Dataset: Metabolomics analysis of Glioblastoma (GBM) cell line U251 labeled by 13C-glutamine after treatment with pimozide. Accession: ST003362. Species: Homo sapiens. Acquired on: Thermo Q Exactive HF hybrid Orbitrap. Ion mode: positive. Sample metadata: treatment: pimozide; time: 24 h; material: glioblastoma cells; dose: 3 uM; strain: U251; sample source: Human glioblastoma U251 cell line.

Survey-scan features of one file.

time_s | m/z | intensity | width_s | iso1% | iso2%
410 | 179.035 | 5.1e5 | 1 | - | -
410 | 454.853 | 4.5e5 | 1 | - | -
410 | 290.847 | 4.0e5 | 1 | - | -
410 | 358.873 | 3.9e5 | 1 | - | -
410 | 304.862 | 3.9e5 | 1 | - | -
410 | 386.865 | 3.8e5 | 1 | - | -
410 | 372.849 | 3.8e5 | 1 | - | -
410 | 188.074 | 3.2e5 | 1 | - | -
410 | 440.838 | 3.0e5 | 1 | - | -
410 | 304.902 | 2.9e5 | 1 | - | -
410 | 468.869 | 2.9e5 | 1 | - | -
410 | 222.899 | 2.7e5 | 1 | - | -
410 | 207.988 | 2.4e5 | 1 | - | -
410 | 604.841 | 2.3e5 | 1 | - | -
410 | 98.919 | 2.1e5 | 2 | - | -
410 | 426.861 | 2.0e5 | 1 | - | -
411 | 326.886 | 1.2e6 | 1 | - | -
411 | 506.866 | 1.2e6 | 1 | - | -
411 | 520.882 | 1.1e6 | 1 | - | -
411 | 424.863 | 1.1e6 | 1 | - | -
411 | 452.894 | 1.1e6 | 1 | - | -
411 | 300.945 | 9.7e5 | 1 | - | -
411 | 588.867 | 7.6e5 | 1 | - | -
411 | 384.907 | 6.9e5 | 1 | - | -
411 | 492.850 | 6.3e5 | 1 | - | -
411 | 394.873 | 6.0e5 | 1 | - | -
411 | 534.898 | 5.6e5 | 1 | - | -
411 | 342.860 | 5.5e5 | 1 | - | -
411 | 574.852 | 5.5e5 | 1 | - | -
411 | 325.132 | 5.5e5 | 1 | - | -
411 | 192.909 | 5.3e5 | 1 | - | -
411 | 602.884 | 5.1e5 | 1 | - | -
411 | 382.948 | 5.1e5 | 1 | - | -
411 | 234.917 | 4.4e5 | 1 | - | -
411 | 372.889 | 4.3e5 | 1 | - | -
411 | 440.876 | 4.0e5 | 1 | - | -
411 | 656.852 | 4.0e5 | 1 | - | -
411 | 536.856 | 3.8e5 | 1 | - | -
411 | 724.840 | 3.6e5 | 1 | - | -
411 | 410.848 | 3.6e5 | 1 | - | -
411 | 522.840 | 3.6e5 | 1 | - | -
411 | 670.870 | 3.5e5 | 1 | - | -
411 | 466.910 | 3.4e5 | 1 | - | -
411 | 522.881 | 3.3e5 | 1 | - | -
411 | 560.836 | 3.0e5 | 1 | - | -
411 | 738.856 | 2.9e5 | 1 | - | -
411 | 548.913 | 2.5e5 | 0 | - | -
411 | 176.936 | 2.3e5 | 1 | - | -
411 | 508.865 | 2.2e5 | 1 | - | -
411 | 684.885 | 2.0e5 | 1 | - | -
411 | 208.884 | 2.0e5 | 1 | - | -
411 | 478.835 | 1.9e5 | 1 | - | -
411 | 520.922 | 1.8e5 | 1 | - | -
411 | 478.873 | 1.8e5 | 1 | - | -
411 | 476.876 | 1.1e6 | 1 | - | -
411 | 558.879 | 1.0e6 | 1 | - | -
411 | 450.936 | 9.8e5 | 1 | - | -
411 | 586.910 | 9.5e5 | 1 | - | -
411 | 640.879 | 8.7e5 | 1 | - | -
411 | 654.895 | 7.4e5 | 1 | - | -
411 | 108.948 | 5.8e5 | 1 | - | -
411 | 127.123 | 5.6e5 | 1 | - | -
411 | 626.863 | 4.9e5 | 1 | - | -
411 | 600.925 | 4.9e5 | 1 | - | -
411 | 532.939 | 4.5e5 | 1 | - | -
411 | 544.863 | 4.3e5 | 1 | - | -
411 | 247.165 | 4.0e5 | 1 | - | -
411 | 722.881 | 4.0e5 | 1 | - | -
411 | 668.912 | 3.8e5 | 1 | - | -
411 | 140.082 | 3.0e5 | 1 | - | -
411 | 163.097 | 2.8e5 | 1 | - | -
411 | 776.853 | 2.6e5 | 1 | - | -
411 | 139.098 | 2.3e5 | 1 | - | -
411 | 462.861 | 2.3e5 | 1 | - | -
411 | 460.902 | 1.4e6 | 1 | - | -
411 | 542.906 | 1.3e6 | 1 | - | -
411 | 366.974 | 1.0e6 | 1 | - | -
411 | 624.906 | 1.0e6 | 1 | - | -
411 | 516.965 | 8.6e5 | 1 | - | -
411 | 378.899 | 7.6e5 | 1 | - | -
411 | 652.938 | 6.4e5 | 1 | - | -
411 | 610.890 | 5.8e5 | 1 | - | -
411 | 528.890 | 5.0e5 | 1 | - | -
411 | 285.155 | 4.5e5 | 2 | - | -
411 | 448.977 | 4.1e5 | 1 | - | -
411 | 708.866 | 3.5e5 | 1 | - | -
411 | 774.893 | 3.2e5 | 1 | - | -
411 | 446.886 | 2.7e5 | 1 | - | -
411 | 736.898 | 2.5e5 | 1 | - | -
411 | 666.952 | 2.5e5 | 1 | - | -
411 | 574.895 | 2.1e5 | 1 | - | -
411 | 638.921 | 1.2e6 | 1 | - | -
411 | 584.951 | 9.6e5 | 1 | - | -
411 | 156.076 | 8.3e5 | 2 | - | -
411 | 706.909 | 7.0e5 | 1 | - | -
411 | 720.924 | 4.8e5 | 1 | - | -
411 | 692.892 | 4.6e5 | 1 | - | -
411 | 678.875 | 3.8e5 | 0 | - | -
411 | 78.399 | 3.1e5 | 1 | - | -
411 | 788.912 | 2.8e5 | 1 | - | -
